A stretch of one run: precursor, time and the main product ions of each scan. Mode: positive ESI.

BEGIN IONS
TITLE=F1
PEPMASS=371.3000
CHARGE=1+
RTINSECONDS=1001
354.237 100
228.079 40
227.080 33
353.369 14
315.146 7
355.059 5
END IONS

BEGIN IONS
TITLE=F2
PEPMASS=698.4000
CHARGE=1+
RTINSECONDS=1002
153.011 100
247.203 34
151.014 22
121.064 21
291.229 21
165.090 11
147.079 9
152.018 6
149.095 5
133.085 4
153.047 3
109.022 3
163.110 3
248.207 3
90.026 2
197.038 2
END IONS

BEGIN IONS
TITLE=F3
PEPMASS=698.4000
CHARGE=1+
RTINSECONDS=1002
681.398 100
291.207 52
555.258 50
285.061 42
335.211 31
152.962 25
329.086 15
247.153 10
373.114 8
241.016 8
235.100 7
196.984 7
317.229 7
292.198 6
209.063 6
165.055 6
554.382 6
255.094 6
680.423 5
283.055 5
423.248 5
279.131 4
253.042 4
150.959 4
379.250 4
284.037 4
417.058 4
293.279 4
299.156 4
297.090 3
273.164 3
211.061 3
336.270 3
328.210 3
337.292 3
191.062 3
END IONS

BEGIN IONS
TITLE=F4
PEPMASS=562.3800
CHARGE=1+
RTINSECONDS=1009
545.361 100
419.183 49
418.178 27
293.197 10
292.273 10
544.314 8
235.058 8
236.054 7
291.191 7
337.206 7
417.154 5
562.385 5
237.124 5
336.209 4
165.019 4
166.024 3
209.157 3
461.287 3
281.101 3
253.088 2
280.113 2
254.118 2
279.234 2
210.152 2
527.295 2
335.191 2
END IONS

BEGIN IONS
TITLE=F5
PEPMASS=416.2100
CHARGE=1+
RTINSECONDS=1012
119.031 100
120.028 60
296.068 26
295.076 17
398.241 16
399.250 15
126.958 9
278.053 8
397.260 7
132.998 6
277.083 4
91.028 4
133.983 3
280.085 3
127.971 3
145.018 3
323.121 3
117.036 2
260.067 2
234.062 2
248.054 2
279.086 2
342.263 2
247.077 2
345.173 2
END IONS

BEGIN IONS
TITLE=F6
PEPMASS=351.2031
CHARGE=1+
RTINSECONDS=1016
315.209 100
333.223 58
281.118 21
295.132 17
334.231 16
323.226 6
269.147 4
309.219 4
305.260 3
316.230 3
291.217 3
277.209 3
307.180 2
267.147 2
249.135 2
END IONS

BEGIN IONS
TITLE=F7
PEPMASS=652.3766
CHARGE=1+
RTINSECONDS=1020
509.236 100
635.370 86
291.209 55
283.055 50
150.973 40
335.213 38
327.074 21
209.074 15
247.173 11
239.006 11
165.043 10
184.030 10
195.006 9
634.445 8
259.152 7
253.109 7
297.095 6
317.214 6
235.065 6
371.120 5
279.118 4
191.061 4
423.244 4
211.082 4
379.240 4
636.034 4
467.319 3
341.185 3
255.131 3
508.375 3
415.135 3
273.194 3
385.302 3
289.219 2
511.454 2
END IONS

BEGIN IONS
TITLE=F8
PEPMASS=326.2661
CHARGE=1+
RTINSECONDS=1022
270.118 100
269.115 35
270.172 15
135.079 13
308.208 12
214.142 11
136.083 9
233.035 9
241.213 8
270.083 7
269.079 6
214.057 4
270.150 4
153.069 4
308.256 4
213.054 4
269.167 3
97.100 3
251.044 3
284.255 3
229.098 2
112.075 2
95.085 2
111.117 2
308.175 2
311.199 2
266.981 2
END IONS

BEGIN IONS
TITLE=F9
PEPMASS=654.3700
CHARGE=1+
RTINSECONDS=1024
511.203 100
637.359 98
636.323 68
291.183 62
510.220 50
285.031 46
335.183 42
597.333 35
152.942 34
150.929 25
283.024 23
292.163 22
598.356 21
209.013 21
518.316 20
509.211 19
336.190 19
329.059 18
233.077 17
165.012 14
247.133 13
284.024 13
379.201 10
327.060 10
253.068 9
240.988 8
235.065 8
196.976 7
328.093 7
317.180 7
297.064 7
259.106 6
194.954 6
238.990 5
211.051 5
191.058 5
END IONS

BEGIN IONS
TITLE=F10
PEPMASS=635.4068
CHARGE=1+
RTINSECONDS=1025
484.366 100
618.424 90
617.464 80
471.320 74
296.181 53
340.225 43
441.333 37
544.407 35
559.354 33
427.307 30
572.394 30
396.298 29
252.154 23
239.119 21
310.210 20
383.292 20
528.429 19
501.321 18
487.321 18
440.350 17
565.404 15
529.396 15
312.190 13
424.312 11
283.155 11
500.385 10
292.180 9
515.362 9
378.248 9
253.125 9
535.384 9
208.110 8
264.168 7
456.359 7
575.415 7
339.260 7
END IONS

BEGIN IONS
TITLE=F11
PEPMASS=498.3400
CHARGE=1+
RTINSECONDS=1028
184.072 100
185.075 39
186.076 34
442.216 23
441.213 9
104.106 7
239.125 4
480.333 3
345.237 3
346.243 3
461.949 3
415.321 3
END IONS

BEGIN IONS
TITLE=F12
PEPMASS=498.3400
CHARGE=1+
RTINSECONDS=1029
480.345 100
184.032 72
185.013 33
186.022 23
498.347 22
441.223 15
479.355 15
442.199 11
428.334 8
481.336 7
455.405 5
478.341 4
427.319 3
461.971 2
END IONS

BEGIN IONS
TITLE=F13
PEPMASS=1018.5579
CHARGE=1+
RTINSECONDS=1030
777.393 100
833.426 81
549.303 46
493.225 45
1001.510 36
265.176 8
1000.441 5
793.457 4
834.169 2
325.227 2
END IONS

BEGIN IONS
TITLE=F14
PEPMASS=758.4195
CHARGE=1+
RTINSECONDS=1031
741.478 100
493.256 78
740.842 40
183.994 24
339.947 16
573.307 10
529.386 4
289.118 3
END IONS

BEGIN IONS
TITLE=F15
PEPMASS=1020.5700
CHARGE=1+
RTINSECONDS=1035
779.391 100
835.566 96
778.417 72
1003.527 59
494.285 41
550.320 37
834.494 37
551.383 25
493.266 25
549.358 20
495.330 17
1002.492 13
777.469 13
833.550 10
265.168 10
266.127 7
985.718 6
760.497 5
984.728 4
780.010 4
795.553 4
884.737 4
911.439 3
974.463 3
964.655 3
935.646 3
794.585 2
743.263 2
811.679 2
546.304 2
208.984 2
END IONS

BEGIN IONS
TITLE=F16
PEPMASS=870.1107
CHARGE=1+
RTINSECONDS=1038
496.056 100
853.086 18
339.970 15
514.028 7
END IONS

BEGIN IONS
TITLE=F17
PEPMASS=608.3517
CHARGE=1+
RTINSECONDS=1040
465.202 100
591.350 41
283.071 28
291.193 25
150.990 21
335.235 12
165.024 9
209.067 8
327.080 7
253.072 6
195.017 5
239.004 5
552.351 5
590.573 4
247.184 4
235.087 3
297.062 2
464.341 2
371.146 2
379.225 2
341.155 2
END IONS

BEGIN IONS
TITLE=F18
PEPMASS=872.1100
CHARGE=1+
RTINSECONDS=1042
340.002 100
341.998 69
341.004 21
514.087 6
111.079 6
157.085 4
139.074 4
151.014 4
516.087 3
201.910 3
835.139 2
164.013 2
564.333 2
101.971 2
385.949 2
546.668 2
835.509 2
227.139 2
712.293 2
END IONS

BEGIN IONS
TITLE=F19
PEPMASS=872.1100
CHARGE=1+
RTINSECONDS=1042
498.078 100
496.058 76
855.205 35
497.068 27
854.463 17
339.961 17
341.967 10
516.040 7
514.125 6
853.593 5
341.033 4
687.691 3
836.501 3
816.632 2
673.543 2
611.558 2
END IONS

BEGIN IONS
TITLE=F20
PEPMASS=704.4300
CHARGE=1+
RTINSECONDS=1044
687.472 100
183.993 54
686.474 48
661.522 23
631.391 14
669.385 13
575.422 11
610.272 10
364.328 9
392.326 9
365.307 9
184.986 8
563.530 8
645.561 7
606.522 7
674.383 6
519.507 6
666.578 6
668.361 6
695.903 5
505.427 5
420.314 5
658.479 4
676.568 4
648.326 4
366.340 4
613.434 4
634.245 4
597.250 4
568.467 3
618.315 3
339.407 3
614.439 3
259.249 3
573.520 3
504.323 3
END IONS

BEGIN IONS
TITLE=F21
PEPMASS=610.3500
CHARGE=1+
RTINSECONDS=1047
153.011 100
151.014 26
291.230 26
121.064 25
165.090 24
247.204 20
209.116 7
147.079 6
197.037 6
152.018 5
133.085 4
109.022 4
285.089 4
292.233 3
153.046 3
355.067 3
166.093 2
END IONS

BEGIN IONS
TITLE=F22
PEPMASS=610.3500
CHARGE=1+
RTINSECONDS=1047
467.191 100
593.340 51
285.039 28
291.199 28
152.971 21
466.215 17
335.231 12
165.030 10
592.411 10
209.063 9
329.105 6
253.071 6
150.974 5
355.060 5
465.151 5
283.074 5
241.003 5
292.210 5
247.175 4
196.992 4
284.073 4
235.091 3
297.136 3
373.123 2
293.175 2
END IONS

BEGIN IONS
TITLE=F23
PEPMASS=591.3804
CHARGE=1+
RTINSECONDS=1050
440.342 100
574.415 72
427.317 56
515.389 53
296.184 51
485.367 31
528.376 26
239.125 21
383.291 19
500.376 18
457.301 17
334.219 16
484.398 12
443.249 11
410.295 10
283.086 10
252.156 9
471.327 9
396.299 9
380.270 9
208.099 9
573.421 8
339.243 8
397.288 7
264.169 7
292.160 7
456.346 7
266.167 6
352.268 6
422.283 6
366.250 5
308.188 5
253.145 5
499.335 4
195.071 4
209.091 4
END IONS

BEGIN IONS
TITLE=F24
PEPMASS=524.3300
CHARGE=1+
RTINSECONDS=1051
184.018 100
505.367 24
506.363 14
184.975 10
186.020 3
END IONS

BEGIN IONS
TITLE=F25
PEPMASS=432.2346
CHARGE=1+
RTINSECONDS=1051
129.090 100
98.983 51
279.190 50
361.267 45
331.222 34
233.149 15
288.288 15
317.240 14
315.226 14
280.195 13
235.165 13
184.072 13
396.191 11
365.100 11
395.192 11
332.222 10
261.144 9
298.121 9
362.267 9
247.163 8
397.193 8
273.269 8
241.120 7
313.217 7
173.117 7
405.169 7
103.961 7
365.024 7
150.959 6
91.091 6
109.986 6
107.917 5
END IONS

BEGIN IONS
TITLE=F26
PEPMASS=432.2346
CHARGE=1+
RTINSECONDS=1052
415.216 100
414.247 36
320.924 24
361.238 20
322.879 14
376.269 10
413.391 10
397.328 9
129.046 9
362.236 9
317.283 7
331.206 6
279.209 6
416.032 6
386.231 6
332.293 5
288.331 5
395.446 5
256.139 5
396.220 5
319.059 4
322.021 4
423.303 4
344.054 4
404.243 4
316.344 3
318.302 3
229.073 3
173.117 3
282.139 3
345.267 3
330.302 3
385.327 3
372.316 3
377.272 2
271.295 2
END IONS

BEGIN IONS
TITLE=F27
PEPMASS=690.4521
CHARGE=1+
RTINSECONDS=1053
617.354 100
673.417 38
599.348 34
655.425 30
561.296 14
672.366 14
183.964 5
637.413 5
631.376 4
543.290 3
549.465 2
592.443 2
END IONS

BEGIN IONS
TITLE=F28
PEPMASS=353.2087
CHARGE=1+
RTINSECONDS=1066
297.138 100
335.232 74
336.261 29
315.207 27
283.105 17
227.089 13
325.192 12
269.144 12
241.054 10
317.217 8
311.196 7
307.152 6
291.237 5
295.155 5
279.157 4
296.134 4
309.293 4
261.246 4
175.139 3
293.245 3
213.142 3
334.260 3
318.301 3
191.139 3
215.128 3
271.199 2
251.076 2
310.247 2
255.208 2
253.269 2
316.325 2
END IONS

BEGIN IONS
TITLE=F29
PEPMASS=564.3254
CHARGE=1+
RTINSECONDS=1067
421.146 100
547.311 26
150.942 12
283.051 9
209.054 8
291.214 6
335.215 5
165.029 4
327.064 3
239.014 3
195.032 3
297.094 2
END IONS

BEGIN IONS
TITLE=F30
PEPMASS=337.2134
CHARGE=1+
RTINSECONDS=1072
281.125 100
319.244 20
201.081 15
320.270 9
309.205 7
301.265 6
302.253 4
149.066 3
107.064 3
229.119 3
END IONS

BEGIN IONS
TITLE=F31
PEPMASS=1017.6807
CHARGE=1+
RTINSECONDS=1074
522.352 100
496.333 96
625.464 46
478.366 21
504.403 13
999.684 10
679.425 7
510.414 6
536.292 4
958.615 3
497.272 3
881.246 2
END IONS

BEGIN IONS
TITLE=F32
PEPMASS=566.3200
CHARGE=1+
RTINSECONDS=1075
153.011 100
121.064 27
165.090 24
291.230 18
247.204 15
151.014 13
209.116 10
147.079 5
197.037 5
152.018 4
153.046 3
109.022 3
133.085 3
285.089 3
END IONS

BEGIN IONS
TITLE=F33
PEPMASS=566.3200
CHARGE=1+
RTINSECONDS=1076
423.154 100
549.312 27
152.934 11
285.050 9
422.200 8
209.038 8
291.205 5
335.220 5
165.016 3
329.080 3
548.438 2
241.001 2
END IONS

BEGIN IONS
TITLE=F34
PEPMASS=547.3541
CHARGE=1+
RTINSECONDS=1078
471.316 100
441.351 75
530.375 64
396.283 43
484.318 33
383.267 29
378.222 26
424.325 17
413.267 15
366.272 12
399.267 11
427.264 11
339.253 11
440.478 10
352.266 9
456.328 8
290.179 8
371.260 7
353.247 7
529.405 6
252.131 6
292.174 5
455.307 5
264.170 4
411.311 4
401.276 4
357.263 4
308.218 4
412.304 4
471.929 3
385.275 3
454.317 3
336.236 3
307.184 3
387.255 3
246.160 2
END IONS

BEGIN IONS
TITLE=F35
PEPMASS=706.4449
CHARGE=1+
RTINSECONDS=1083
184.014 100
688.448 53
633.364 47
689.505 28
615.338 20
577.390 11
671.457 11
662.577 10
661.470 7
521.392 6
185.003 5
565.428 5
646.649 5
670.414 5
608.635 4
559.298 4
697.823 4
619.287 4
630.269 3
676.469 3
660.465 3
632.359 3
650.459 3
674.071 3
335.313 3
291.252 3
580.516 3
279.080 3
643.430 3
349.205 3
563.053 3
637.487 2
331.330 2
653.563 2
663.623 2
549.255 2
END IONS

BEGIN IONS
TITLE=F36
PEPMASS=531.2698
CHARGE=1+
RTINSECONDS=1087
389.323 100
390.303 77
411.195 34
513.355 34
307.113 25
235.131 24
387.221 20
397.203 18
119.064 12
512.342 11
133.014 11
243.086 10
514.356 10
373.178 8
279.107 6
388.244 5
261.080 4
237.147 3
291.231 3
335.253 3
117.033 3
209.078 2
247.102 2
374.188 2
END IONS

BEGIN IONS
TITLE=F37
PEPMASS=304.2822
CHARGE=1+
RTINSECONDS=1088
256.245 100
122.059 89
286.247 70
287.144 43
285.202 9
257.238 7
258.216 7
233.237 6
248.237 5
118.085 5
242.289 4
244.130 4
247.162 4
246.262 3
241.188 3
276.273 3
260.234 3
262.201 3
234.249 3
86.114 3
220.220 2
267.288 2
269.306 2
END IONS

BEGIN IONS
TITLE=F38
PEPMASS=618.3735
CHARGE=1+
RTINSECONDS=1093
601.414 100
531.259 30
600.564 20
573.463 11
289.050 10
433.150 7
291.240 6
235.051 6
575.458 5
475.280 5
335.294 5
599.749 5
574.333 5
461.299 5
582.325 4
279.094 4
349.340 4
492.318 4
583.461 3
545.436 3
588.413 3
609.450 3
305.307 3
562.383 3
447.296 3
397.222 3
477.393 3
491.435 2
529.362 2
249.154 2
336.298 2
209.126 2
177.099 2
572.292 2
184.092 2
END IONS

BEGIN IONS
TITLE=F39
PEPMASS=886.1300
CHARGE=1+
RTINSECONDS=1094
512.065 100
510.069 79
511.069 26
868.992 24
339.940 13
530.083 9
341.969 9
528.137 7
574.300 4
867.487 4
340.954 4
625.591 3
484.085 2
282.957 2
529.143 2
626.523 2
END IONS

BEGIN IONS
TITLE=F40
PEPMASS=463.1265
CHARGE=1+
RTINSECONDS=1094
389.178 100
197.019 77
417.329 74
353.199 60
435.321 60
375.285 54
431.307 36
351.200 36
333.238 35
329.241 33
363.169 31
427.285 30
427.305 29
333.158 27
315.228 27
406.220 23
407.223 22
372.072 21
155.009 18
445.368 18
308.290 16
279.153 16
381.213 16
347.222 15
95.084 15
309.295 14
416.321 14
399.315 13
95.053 11
114.003 11
100.001 10
393.201 9
254.210 9
393.180 9
END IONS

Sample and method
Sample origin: Homo sapiens
Instrument: LTQ Orbitrap Velos
Preparation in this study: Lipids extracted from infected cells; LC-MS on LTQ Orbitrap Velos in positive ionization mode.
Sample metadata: strain: 2B4; treatment: icSARS-CoV infection; method: lipidomics, positive ionization, LTQ Orbitrap Velos; material: cells; time: 60 h post-infection; dose: MOI 5
Study: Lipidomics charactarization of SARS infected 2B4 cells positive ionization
